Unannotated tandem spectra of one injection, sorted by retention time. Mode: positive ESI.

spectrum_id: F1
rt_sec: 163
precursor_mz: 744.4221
mass,I
126.091,1.00
214.155,0.58
228.133,0.27
242.149,0.70
272.157,0.47
313.185,0.54
325.181,0.57
331.196,0.44
343.199,0.58
379.199,0.37
396.219,0.53
414.232,0.40
432.247,0.47
503.277,0.33
549.301,0.58
566.330,0.31
567.314,0.30
567.321,0.32
584.336,0.52
655.371,0.27
726.405,0.85
744.418,0.63

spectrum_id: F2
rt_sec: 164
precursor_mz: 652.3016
mass,I
161.127,0.36
167.081,0.24
183.148,0.42
185.092,0.68
187.106,0.33
196.061,0.40
211.147,0.28
213.088,1.00
214.088,0.16
221.127,0.30
231.099,0.32
245.100,0.22
262.172,0.56
298.177,0.17
326.165,0.28
327.165,0.17
339.203,0.17
373.212,0.18
442.155,0.29
586.279,0.19
594.788,0.18
652.297,0.38

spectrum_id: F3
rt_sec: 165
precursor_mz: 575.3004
mass,I
129.101,0.11
147.114,0.19
157.061,0.20
185.164,1.00
186.166,0.20
187.108,0.20
189.086,0.20
201.124,0.13
203.065,0.11
213.160,0.33
215.104,0.09
216.137,0.10
217.080,0.34
234.144,0.32
235.146,0.12
272.084,0.25
290.097,0.31
298.135,0.13
333.209,0.15
355.130,0.10
488.159,0.18
506.169,0.15

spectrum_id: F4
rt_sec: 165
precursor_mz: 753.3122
mass,I
185.092,0.27
213.087,0.30
216.097,0.30
217.085,0.20
231.096,0.48
241.078,0.27
249.106,1.00
250.109,0.24
259.093,0.30
300.112,0.19
326.170,0.26
345.141,0.27
346.122,0.37
446.183,0.20
454.224,0.30
568.262,0.19
669.315,0.21
744.312,0.23
744.801,0.23
745.313,0.19
745.800,0.20
751.373,0.23

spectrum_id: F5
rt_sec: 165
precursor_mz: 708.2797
mass,I
129.100,0.15
136.075,0.10
195.072,0.10
199.106,0.20
207.112,0.30
208.117,0.11
213.089,0.11
216.101,0.12
227.104,0.30
228.102,0.13
235.110,0.16
257.126,0.11
302.132,1.00
303.136,0.20
320.119,0.14
342.126,0.16
407.151,0.21
417.153,0.12
422.143,0.11
431.217,0.13
705.980,0.14
708.282,0.10

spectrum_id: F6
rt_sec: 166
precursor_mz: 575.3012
mass,I
129.101,0.20
147.113,0.10
157.064,0.12
171.074,0.11
185.164,1.00
186.166,0.11
187.107,0.17
189.084,0.20
213.159,0.28
216.132,0.15
217.081,0.35
234.143,0.20
272.086,0.12
286.173,0.14
290.096,0.21
302.134,0.11
304.111,0.10
333.211,0.17
361.172,0.17
389.160,0.10
488.157,0.19
506.175,0.21

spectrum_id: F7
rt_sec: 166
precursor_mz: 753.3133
mass,I
129.103,0.19
148.061,0.55
171.075,0.21
185.091,0.24
213.084,1.00
216.096,0.49
231.100,0.25
249.107,0.92
257.125,0.18
259.082,0.18
300.124,0.21
326.168,0.27
327.124,0.33
345.128,0.22
346.124,0.32
385.164,0.19
442.156,0.24
454.225,0.26
622.036,0.19
679.784,0.23
680.289,0.18
744.304,0.20

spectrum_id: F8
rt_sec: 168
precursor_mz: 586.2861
mass,I
101.069,0.20
102.052,0.22
110.071,1.00
129.102,0.38
141.099,0.23
147.112,0.23
155.093,0.56
175.116,0.21
186.085,0.22
187.106,0.27
209.095,0.25
215.133,0.21
240.132,0.23
249.096,0.53
266.123,0.56
268.130,0.21
285.154,0.30
288.140,0.21
303.144,0.21
332.188,0.28
520.252,0.21
586.287,0.29

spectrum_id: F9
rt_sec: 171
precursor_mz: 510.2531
mass,I
129.103,0.24
130.086,0.21
136.076,0.21
143.117,0.25
147.110,0.27
157.061,0.72
169.095,0.22
173.128,0.24
175.071,0.52
203.065,1.00
240.131,0.40
258.144,0.37
259.099,0.21
260.087,0.97
261.091,0.21
276.155,0.24
327.164,0.31
373.172,0.21
390.200,0.25
447.218,0.28
501.217,0.20
508.271,0.24

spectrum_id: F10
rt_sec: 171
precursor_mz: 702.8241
mass,I
129.102,0.53
134.081,0.18
171.077,0.25
185.092,0.72
196.061,0.20
213.087,1.00
216.096,0.22
230.149,0.36
231.098,0.32
241.077,0.18
242.149,0.20
259.091,0.18
262.177,0.27
326.168,0.34
339.199,0.20
363.221,0.22
425.124,0.18
454.230,0.48
621.308,0.20
645.816,0.21
694.318,0.20
702.822,0.72

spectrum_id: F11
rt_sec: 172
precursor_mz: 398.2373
mass,I
110.071,0.66
120.080,0.68
126.057,0.32
127.082,0.29
129.101,0.87
130.064,0.33
136.078,0.38
141.104,0.38
159.111,0.40
169.096,0.42
173.126,0.30
175.117,0.76
185.124,0.30
195.113,0.30
199.181,1.00
213.088,0.28
217.080,0.27
223.147,0.32
227.106,0.27
234.087,0.29
244.164,0.28
367.157,0.29

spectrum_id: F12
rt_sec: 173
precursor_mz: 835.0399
mass,I
129.102,0.37
185.091,1.00
200.100,0.26
201.087,0.24
213.085,0.96
216.098,0.30
230.150,0.29
242.152,0.23
244.090,0.28
283.173,0.56
298.174,0.27
326.169,0.50
339.202,0.24
460.174,0.25
527.234,0.24
647.283,0.23
744.354,0.74
745.364,0.23
746.337,0.23
829.047,0.22
829.347,0.34
835.039,0.56

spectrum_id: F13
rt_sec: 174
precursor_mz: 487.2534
mass,I
102.056,0.58
120.079,0.56
129.102,1.00
136.076,0.29
146.065,0.55
155.081,0.28
169.097,0.36
174.058,0.31
175.118,0.44
183.147,0.36
187.072,0.53
187.107,0.33
199.107,0.56
201.084,0.35
240.132,0.35
251.155,0.33
255.146,0.36
257.197,0.31
275.206,0.41
303.097,0.37
355.197,0.44
374.140,0.26

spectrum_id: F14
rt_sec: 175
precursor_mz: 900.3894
mass,I
143.116,0.41
187.073,0.44
205.117,0.42
244.094,0.53
284.121,0.75
413.164,0.59
463.229,0.43
510.185,0.37
528.193,1.00
545.216,0.37
656.251,0.38
657.251,0.40
727.283,0.52
755.832,0.32
756.321,0.32
820.354,0.50
820.865,0.36
826.342,0.45
832.347,0.75
884.387,0.54
884.885,0.93
885.388,0.46

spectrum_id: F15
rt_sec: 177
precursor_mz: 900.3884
mass,I
143.117,0.66
171.113,0.50
205.117,0.57
231.098,0.42
244.092,0.49
284.121,0.82
355.125,0.50
395.145,0.34
413.125,0.32
528.194,0.95
545.225,0.33
656.252,0.44
657.247,0.35
682.815,0.32
727.291,0.56
756.336,0.34
772.326,0.34
832.344,0.42
833.032,0.36
884.383,1.00
884.886,0.78
885.385,0.49

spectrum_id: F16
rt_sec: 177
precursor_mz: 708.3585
mass,I
102.055,0.39
129.101,1.00
130.046,0.36
183.145,0.35
203.102,0.35
213.123,0.55
215.140,0.41
216.133,0.40
217.083,0.41
231.098,0.43
240.134,0.70
241.080,0.41
244.094,0.62
258.111,0.51
296.118,0.44
342.127,0.60
343.136,0.42
368.199,0.44
413.168,0.54
442.231,0.40
564.635,0.38
571.821,0.38

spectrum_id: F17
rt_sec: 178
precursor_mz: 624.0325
mass,I
393.969,0.02
475.992,0.02
477.989,0.04
540.005,0.11
558.016,0.04
622.028,1.00
624.031,0.02

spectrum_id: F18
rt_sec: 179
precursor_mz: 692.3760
mass,I
102.055,0.13
129.102,0.19
130.052,0.13
141.102,0.45
169.096,0.97
195.077,0.19
213.086,0.26
240.133,0.87
241.081,0.50
241.135,0.15
259.092,0.19
311.171,0.17
337.184,0.21
342.128,1.00
343.130,0.21
360.140,0.26
408.221,0.17
413.165,0.42
426.233,0.13
431.178,0.12
471.326,0.20
479.258,0.23

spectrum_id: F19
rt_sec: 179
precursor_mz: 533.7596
mass,I
129.101,0.17
136.077,0.13
145.058,0.10
155.082,0.11
169.095,0.17
173.059,0.10
173.127,1.00
174.131,0.19
175.116,0.11
187.107,0.10
201.122,0.52
202.125,0.09
203.142,0.13
213.124,0.10
216.133,0.13
226.119,0.15
229.119,0.10
231.115,0.10
244.130,0.22
251.102,0.17
313.148,0.29
331.160,0.19

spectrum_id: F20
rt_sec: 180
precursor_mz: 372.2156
mass,I
102.053,0.32
110.071,0.67
120.082,0.56
125.070,0.16
129.103,0.92
130.089,0.15
131.082,0.44
136.073,0.21
147.112,0.33
156.076,0.57
158.095,0.18
173.092,0.35
173.128,1.00
175.121,0.25
186.123,0.23
201.086,0.59
201.124,0.15
229.153,0.30
244.164,0.53
245.166,0.18
272.121,0.22
276.165,0.18

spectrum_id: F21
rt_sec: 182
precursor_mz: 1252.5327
mass,I
213.086,0.23
218.110,0.18
244.092,0.12
284.116,0.10
326.169,0.26
343.202,0.11
413.167,0.18
454.228,0.40
462.180,0.10
523.252,0.10
528.197,0.22
745.292,1.00
746.310,0.40
747.303,0.11
873.358,0.17
874.363,0.14
1022.464,0.10
1143.983,0.11
1199.509,0.10
1208.030,0.14
1243.531,0.11
1252.531,0.83

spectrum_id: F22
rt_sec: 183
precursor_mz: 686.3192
mass,I
136.072,0.26
173.123,0.32
183.147,0.32
187.104,0.40
199.099,0.27
217.084,0.31
219.138,0.27
231.097,0.37
232.093,0.25
240.131,0.37
258.106,0.26
324.160,0.45
346.117,0.31
440.209,0.28
452.222,0.43
530.236,0.26
565.306,0.41
622.028,1.00
664.377,0.39
665.371,0.30
667.321,0.27
683.835,0.30

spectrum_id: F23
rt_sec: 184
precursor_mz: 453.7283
mass,I
104.054,0.33
110.071,0.16
120.079,0.19
129.066,0.12
129.102,1.00
130.090,0.14
130.100,0.15
141.066,0.13
147.113,0.26
157.096,0.18
158.099,0.22
173.129,0.17
175.118,0.14
186.088,0.18
189.066,0.41
203.120,0.44
231.116,0.15
240.134,0.15
245.112,0.13
258.145,0.26
288.136,0.21
332.193,0.18

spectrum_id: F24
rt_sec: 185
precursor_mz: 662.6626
mass,I
129.101,0.59
167.079,0.31
173.127,0.35
184.106,0.25
185.090,0.49
187.068,0.24
187.107,0.32
195.080,0.25
201.121,0.35
212.105,0.50
226.152,0.24
240.136,0.43
245.111,0.25
258.109,0.23
273.072,0.35
308.159,1.00
325.189,0.46
342.129,0.43
388.101,0.32
413.160,0.28
424.227,0.23
622.038,0.28

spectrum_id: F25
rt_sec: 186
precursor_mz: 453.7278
mass,I
104.053,0.23
110.071,0.44
120.081,0.47
129.102,1.00
136.073,0.53
141.066,0.31
143.117,0.22
147.110,0.60
155.084,0.25
157.098,0.25
157.133,0.25
158.098,0.34
171.112,0.43
173.088,0.22
173.129,0.22
189.069,0.32
203.118,0.39
226.115,0.31
226.151,0.24
240.132,0.24
244.162,0.24
284.121,0.49

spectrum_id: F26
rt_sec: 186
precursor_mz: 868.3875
mass,I
183.149,0.24
185.090,0.34
189.124,0.40
196.059,0.20
207.112,0.21
213.086,1.00
214.089,0.19
227.101,0.31
230.148,0.22
283.174,0.26
284.125,0.23
308.160,0.24
326.170,0.59
454.229,0.40
460.203,0.64
633.250,0.25
726.331,0.23
777.299,0.19
843.414,0.27
843.894,0.20
862.385,0.20
866.350,0.42

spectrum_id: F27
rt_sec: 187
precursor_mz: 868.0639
mass,I
172.108,0.18
183.148,0.40
185.091,0.83
189.122,0.18
196.061,0.23
213.085,1.00
214.089,0.20
227.098,0.21
283.175,0.37
284.121,0.21
299.173,0.16
326.170,0.63
327.128,0.19
454.227,0.41
460.203,0.40
527.247,0.19
569.267,0.16
726.345,0.27
843.416,0.41
844.410,0.27
866.356,0.36
868.065,0.82

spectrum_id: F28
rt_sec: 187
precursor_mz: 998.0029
mass,I
169.095,0.15
241.083,0.14
259.090,0.22
260.094,0.12
270.141,0.13
298.137,0.28
315.199,0.12
332.148,0.16
342.130,0.39
360.141,0.48
399.185,0.13
413.161,0.53
414.165,0.18
431.176,0.12
470.221,0.14
541.255,0.16
782.426,0.30
782.923,0.20
817.951,0.14
855.492,0.16
995.457,0.14
998.011,1.00

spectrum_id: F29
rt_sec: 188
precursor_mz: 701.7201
mass,I
102.055,0.19
129.102,0.18
141.101,0.45
169.096,0.99
169.133,0.15
195.076,0.18
213.086,0.39
240.133,0.97
241.081,0.39
241.138,0.16
259.090,0.18
275.207,0.19
311.171,0.16
337.184,0.19
342.128,1.00
343.130,0.20
360.139,0.27
408.221,0.20
413.165,0.30
414.167,0.16
471.328,0.21
479.259,0.22

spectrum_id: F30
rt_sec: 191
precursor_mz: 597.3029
mass,I
110.071,0.34
116.072,0.32
120.077,0.28
129.102,0.67
130.047,0.29
136.075,1.00
146.063,0.70
158.093,0.33
174.056,0.81
175.120,0.64
187.140,0.36
201.122,0.31
212.103,0.34
215.139,0.50
227.103,0.48
228.170,0.41
250.119,0.30
269.158,0.37
303.097,0.52
319.168,0.57
421.218,0.29
582.296,0.38

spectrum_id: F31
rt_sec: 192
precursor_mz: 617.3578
mass,I
120.081,0.09
129.100,0.13
136.074,0.12
169.096,0.11
197.127,0.08
201.120,0.11
215.137,0.13
225.120,0.08
228.129,0.10
243.135,0.10
253.167,0.31
326.184,0.08
382.207,0.12
399.232,0.22
455.989,0.10
475.990,0.09
477.985,0.18
540.005,0.23
555.360,0.12
558.010,0.18
599.341,0.10
617.359,1.00

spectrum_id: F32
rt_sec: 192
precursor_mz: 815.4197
mass,I
171.115,0.33
185.129,0.37
197.128,0.33
240.132,0.34
258.107,0.32
286.137,0.62
342.128,0.52
357.175,0.99
358.178,0.36
360.139,0.34
413.163,0.35
425.230,0.48
428.218,0.37
442.255,0.46
470.258,1.00
472.267,0.39
513.290,0.39
541.292,0.95
542.307,0.49
655.339,0.69
726.371,0.83
815.417,0.99

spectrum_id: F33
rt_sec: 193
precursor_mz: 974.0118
mass,I
141.103,0.17
169.097,0.23
240.133,0.45
241.081,0.25
259.091,0.22
316.112,0.19
332.144,0.14
342.130,0.83
343.128,0.19
360.140,0.45
361.147,0.13
408.226,0.16
413.165,0.77
414.166,0.14
431.175,0.61
432.174,0.16
479.257,0.16
638.868,0.14
758.430,0.33
758.930,0.31
759.437,0.20
974.014,1.00

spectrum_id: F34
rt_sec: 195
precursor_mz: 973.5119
mass,I
169.096,0.19
240.134,0.75
259.091,0.22
311.168,0.23
342.129,0.77
343.131,0.18
343.237,0.16
360.141,0.44
408.225,0.15
413.165,1.00
414.163,0.29
431.177,0.53
432.175,0.16
479.261,0.17
576.318,0.15
599.256,0.17
638.856,0.29
695.348,0.15
712.342,0.15
758.422,0.27
758.941,0.16
973.504,0.53

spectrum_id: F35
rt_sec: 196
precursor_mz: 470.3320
mass,I
110.072,0.58
120.080,0.70
129.106,1.00
130.105,0.41
136.076,1.00
143.117,0.38
147.112,0.38
156.078,0.38
159.089,0.49
159.113,0.66
169.099,0.35
173.126,0.42
175.121,0.65
185.163,0.43
186.088,0.37
187.108,0.79
197.130,0.42
201.121,0.48
211.145,0.56
244.130,0.38
263.097,0.40
292.142,0.35

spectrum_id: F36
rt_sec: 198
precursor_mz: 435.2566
mass,I
127.087,0.14
129.102,0.47
147.113,0.16
155.080,0.13
183.112,0.11
185.164,0.98
186.121,0.13
199.107,0.92
200.110,0.13
204.133,0.54
213.158,0.14
215.137,0.26
227.102,1.00
228.105,0.13
283.140,0.17
301.149,0.40
318.176,0.49
329.182,0.39
329.684,0.15
340.185,0.18
414.234,0.13
431.259,0.30

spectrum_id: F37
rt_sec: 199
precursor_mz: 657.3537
mass,I
110.069,0.37
129.102,0.45
155.082,0.22
166.089,0.25
171.111,0.29
183.148,0.27
199.105,0.34
201.121,0.35
213.086,0.30
215.138,1.00
217.120,0.22
227.102,0.22
229.093,0.60
229.118,0.31
230.103,0.28
295.105,0.25
313.113,0.38
314.169,0.51
315.171,0.23
331.124,0.26
342.178,0.52
655.329,0.23

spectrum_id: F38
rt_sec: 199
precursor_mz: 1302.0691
mass,I
185.089,0.14
213.087,0.23
244.090,0.16
284.123,0.16
298.108,0.19
343.202,0.16
373.135,0.16
413.160,0.23
432.211,0.24
454.230,0.28
568.279,0.24
656.258,0.15
784.346,0.15
844.363,1.00
845.381,0.34
846.368,0.20
972.444,0.17
1144.477,0.14
1243.043,0.19
1243.529,0.26
1293.073,0.23
1302.060,0.82

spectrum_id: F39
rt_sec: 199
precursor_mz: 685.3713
mass,I
129.065,0.41
129.102,0.34
155.081,0.29
200.102,1.00
200.139,0.22
217.130,0.39
218.147,0.23
228.131,0.28
243.106,0.50
256.129,0.20
314.146,0.27
346.206,0.25
356.190,0.21
425.183,0.23
427.230,0.19
467.226,0.24
485.230,0.26
534.290,0.19
538.254,0.20
555.287,0.21
556.277,0.25
622.033,0.49

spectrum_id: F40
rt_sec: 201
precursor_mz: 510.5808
mass,I
110.072,0.43
116.069,0.23
120.079,0.30
129.102,0.30
136.075,1.00
143.117,0.41
155.081,0.28
157.133,0.33
167.092,0.23
175.117,0.49
187.141,0.21
201.086,0.32
227.102,0.19
243.131,0.23
245.078,0.21
252.109,0.19
287.134,0.27
304.160,0.29
309.123,0.20
365.189,0.27
417.242,0.23
488.282,0.39

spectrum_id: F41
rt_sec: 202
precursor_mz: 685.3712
mass,I
129.101,0.23
155.081,0.36
169.133,0.22
185.089,0.32
187.106,0.27
200.101,0.53
201.120,0.32
209.090,0.24
218.151,0.27
228.135,0.22
243.106,0.31
275.072,0.26
288.132,0.35
297.120,0.24
298.142,0.34
314.140,0.40
337.109,0.28
339.170,0.22
346.207,0.30
457.240,0.25
622.028,1.00
623.027,0.26

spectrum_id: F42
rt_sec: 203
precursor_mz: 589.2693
mass,I
110.072,0.22
119.050,0.14
129.102,0.30
136.076,0.19
157.133,1.00
158.137,0.17
169.101,0.19
171.109,0.22
175.117,0.14
185.128,0.51
187.143,0.19
199.108,0.17
200.140,0.19
201.125,0.18
212.103,0.15
226.121,0.19
228.132,0.16
229.119,0.20
240.132,0.23
272.168,0.51
282.092,0.18
457.199,0.15

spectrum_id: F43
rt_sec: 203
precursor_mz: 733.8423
mass,I
169.097,0.09
187.108,0.12
199.108,0.08
215.104,0.10
217.082,0.16
227.065,0.51
227.105,0.11
228.068,0.13
245.077,0.43
258.105,0.12
288.116,0.32
316.112,1.00
317.115,0.14
318.116,0.13
349.207,0.25
387.149,0.67
388.150,0.24
461.202,0.09
486.207,0.15
504.211,0.11
644.000,0.09
731.840,0.09

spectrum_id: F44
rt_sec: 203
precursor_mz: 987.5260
mass,I
141.102,0.14
240.131,0.57
241.083,0.17
259.089,0.19
342.128,0.66
343.230,0.15
360.141,0.35
361.146,0.19
413.165,1.00
414.165,0.30
431.176,0.79
432.175,0.14
479.259,0.29
494.255,0.17
528.222,0.14
652.875,0.18
670.301,0.26
772.444,0.43
772.940,0.20
773.442,0.17
897.543,0.17
987.528,0.95

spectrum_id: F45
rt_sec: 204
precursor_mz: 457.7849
mass,I
101.071,0.28
110.071,0.29
120.080,0.33
129.102,1.00
130.086,0.26
136.074,0.22
140.071,0.46
143.116,0.32
147.114,0.36
157.100,0.34
158.090,0.21
171.111,0.33
173.127,0.41
175.118,0.23
185.092,0.43
201.124,0.26
212.105,0.26
215.138,0.42
228.133,0.39
260.194,0.51
382.212,0.34
416.285,0.32

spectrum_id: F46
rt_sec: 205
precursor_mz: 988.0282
mass,I
169.095,0.35
170.094,0.21
213.090,0.30
228.137,0.18
240.134,0.75
297.160,0.18
311.172,0.21
342.128,0.85
356.197,0.26
360.139,0.32
413.166,1.00
414.166,0.23
431.176,0.66
432.180,0.62
479.262,0.23
528.210,0.24
652.865,0.26
653.372,0.34
772.440,0.30
772.943,0.34
986.486,0.18
988.029,0.97

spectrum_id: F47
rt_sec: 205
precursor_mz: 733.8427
mass,I
147.075,0.16
185.089,0.17
187.107,0.17
215.141,0.19
227.066,0.69
227.104,0.16
228.068,0.18
228.132,0.17
243.129,0.24
245.075,0.38
286.106,0.35
288.121,0.32
298.145,0.16
316.113,1.00
317.112,0.29
349.204,0.31
369.141,0.21
387.150,0.66
414.228,0.19
415.232,0.17
462.280,0.19
506.254,0.19

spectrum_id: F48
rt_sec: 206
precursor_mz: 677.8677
mass,I
129.102,0.63
136.072,0.75
143.115,0.48
147.113,0.43
157.133,0.75
171.110,0.68
185.129,1.00
186.087,0.92
187.103,0.60
228.132,0.62
259.171,0.65
260.193,0.79
283.103,0.47
299.165,0.49
300.126,0.70
359.265,0.47
370.204,0.49
375.195,0.39
414.203,0.42
439.227,0.52
450.197,0.48
467.226,0.45

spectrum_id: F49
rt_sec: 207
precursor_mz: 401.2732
mass,I
110.069,0.47
120.082,0.85
129.102,1.00
130.087,0.41
136.076,0.74
143.118,0.99
147.114,0.38
152.145,0.37
155.079,0.60
157.133,0.50
169.107,0.38
171.076,0.38
171.112,0.69
173.127,0.38
175.116,0.42
181.098,0.46
187.139,0.45
197.104,0.51
215.135,0.42
231.166,0.49
299.217,0.74
327.211,0.60

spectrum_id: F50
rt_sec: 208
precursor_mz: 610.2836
mass,I
129.102,0.15
136.074,0.11
155.082,0.10
156.076,0.16
158.091,0.14
169.096,0.11
173.127,0.18
175.117,0.15
201.122,1.00
202.120,0.12
217.081,0.11
229.116,0.37
243.134,0.12
340.149,0.10
358.159,0.14
361.217,0.30
431.700,0.19
432.209,0.10
432.711,0.15
476.239,0.13
496.215,0.10
607.289,0.12

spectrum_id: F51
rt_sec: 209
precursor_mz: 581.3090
mass,I
102.055,0.29
110.069,0.24
120.079,0.24
129.102,1.00
136.077,0.18
146.062,0.26
147.114,0.22
156.078,0.31
159.087,0.18
169.099,0.20
171.115,0.17
228.138,0.17
231.098,0.24
240.131,0.40
243.138,0.19
244.169,0.17
257.159,0.24
258.146,0.63
351.198,0.17
434.208,0.18
532.236,0.17
581.310,0.29

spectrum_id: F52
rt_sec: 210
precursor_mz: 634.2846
mass,I
136.075,0.89
156.074,0.24
159.114,0.28
167.083,0.49
185.096,0.27
185.166,0.32
187.109,0.42
187.138,0.23
213.085,0.57
216.096,0.33
217.086,0.30
231.097,1.00
234.111,0.30
241.082,0.45
259.093,0.63
272.172,0.75
288.132,0.25
352.158,0.32
360.151,0.26
369.193,0.27
455.240,0.49
515.298,0.30

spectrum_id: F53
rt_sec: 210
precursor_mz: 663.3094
mass,I
129.100,0.56
136.074,0.47
145.056,0.45
155.084,0.41
175.114,0.36
181.095,0.31
183.145,0.32
187.110,0.51
205.092,0.36
216.099,0.32
226.114,0.36
229.092,0.34
240.097,0.40
258.109,0.42
263.138,0.55
298.139,0.33
303.137,0.46
344.150,0.41
387.167,0.35
483.242,0.36
628.333,1.00
629.352,0.36

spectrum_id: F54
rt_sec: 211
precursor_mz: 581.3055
mass,I
104.051,0.37
110.071,0.59
129.103,0.90
136.074,0.45
144.063,0.40
147.110,0.36
156.074,0.39
174.057,0.49
175.119,0.40
183.150,0.53
185.092,0.53
187.068,0.46
201.123,0.69
213.083,0.44
215.140,1.00
229.121,0.52
231.097,0.86
240.132,0.56
243.124,0.35
257.161,0.39
258.141,0.65
372.165,0.44

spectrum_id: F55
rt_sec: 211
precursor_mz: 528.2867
mass,I
110.070,0.11
129.102,0.38
130.051,0.12
136.075,0.24
141.102,0.16
147.078,0.12
155.081,0.09
157.133,0.18
175.116,0.10
183.114,0.11
185.127,0.21
185.165,0.20
187.107,0.41
200.140,1.00
201.141,0.12
211.143,0.11
215.138,0.18
228.133,0.48
229.153,0.29
243.143,0.09
244.128,0.09
341.217,0.14

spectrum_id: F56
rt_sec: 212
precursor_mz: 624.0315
mass,I
393.969,0.02
455.987,0.02
475.991,0.02
477.988,0.04
540.006,0.10
558.015,0.03
622.029,1.00
624.032,0.03

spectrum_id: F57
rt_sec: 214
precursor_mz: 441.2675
mass,I
110.072,0.61
120.080,0.50
129.102,0.64
130.085,0.33
136.074,1.00
140.109,0.31
141.100,0.31
143.114,0.30
147.112,0.33
169.131,0.47
173.129,0.31
175.121,0.39
183.111,0.29
189.088,0.37
204.126,0.32
217.083,0.67
248.160,0.27
259.094,0.33
326.174,0.32
330.164,0.27
344.190,0.54
413.248,0.27

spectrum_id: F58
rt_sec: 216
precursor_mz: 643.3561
mass,I
110.070,0.31
129.102,0.44
157.098,0.31
167.120,0.24
183.151,0.25
185.090,0.24
185.126,0.24
189.090,0.25
197.127,0.49
199.179,0.84
200.139,0.31
227.176,0.53
256.164,0.34
282.172,0.27
287.168,0.27
298.211,1.00
304.151,0.28
313.181,0.24
341.253,0.36
369.246,0.25
402.233,0.52
482.254,0.27

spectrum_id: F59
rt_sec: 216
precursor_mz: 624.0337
mass,I
393.970,0.03
455.988,0.03
475.992,0.03
477.988,0.04
540.005,0.10
558.015,0.04
622.029,1.00
624.032,0.02

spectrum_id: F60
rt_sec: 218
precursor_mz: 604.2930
mass,I
120.082,0.07
129.102,0.16
130.088,0.08
147.115,0.10
157.133,0.78
173.125,0.07
183.146,0.07
185.128,1.00
185.163,0.34
186.131,0.14
187.108,0.07
197.128,0.08
201.121,0.10
202.083,0.09
213.156,0.18
215.138,0.12
250.121,0.21
284.195,0.24
287.099,0.08
381.163,0.13
438.181,0.11
582.237,0.14

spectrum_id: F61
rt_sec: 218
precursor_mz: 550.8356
mass,I
110.070,0.46
120.082,0.27
129.101,1.00
136.075,0.34
147.114,0.29
159.084,0.26
159.091,0.28
173.125,0.51
183.147,0.43
185.125,0.35
189.085,0.26
199.179,0.73
203.104,0.60
211.143,0.26
213.085,0.45
217.076,0.30
231.096,0.35
244.127,0.37
244.163,0.59
325.184,0.42
326.185,0.30
358.211,0.38

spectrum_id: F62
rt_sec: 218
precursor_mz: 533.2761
mass,I
110.071,0.48
120.081,0.78
129.101,0.82
143.118,1.00
150.067,0.42
157.098,0.50
158.091,0.37
169.095,0.37
173.127,0.48
175.116,0.61
185.089,0.45
186.123,1.00
187.142,0.42
201.123,0.36
215.136,0.68
226.118,0.47
229.116,0.60
242.186,0.35
253.095,0.66
285.157,0.59
308.168,0.36
354.178,0.50

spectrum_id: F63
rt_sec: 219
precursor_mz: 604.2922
mass,I
129.102,0.19
147.113,0.12
157.133,0.87
158.136,0.13
173.126,0.08
184.068,0.10
185.128,1.00
185.164,0.32
186.130,0.17
186.167,0.12
201.120,0.10
213.159,0.17
250.120,0.21
251.123,0.08
284.196,0.31
292.078,0.08
325.139,0.09
381.154,0.15
396.113,0.11
438.183,0.30
525.207,0.09
582.241,0.16

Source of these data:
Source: Mus musculus
Instrument: maXis
Preparation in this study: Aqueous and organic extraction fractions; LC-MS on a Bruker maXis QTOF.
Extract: aqueous
Study: Mouse dataset
Keywords: Mouse
Repository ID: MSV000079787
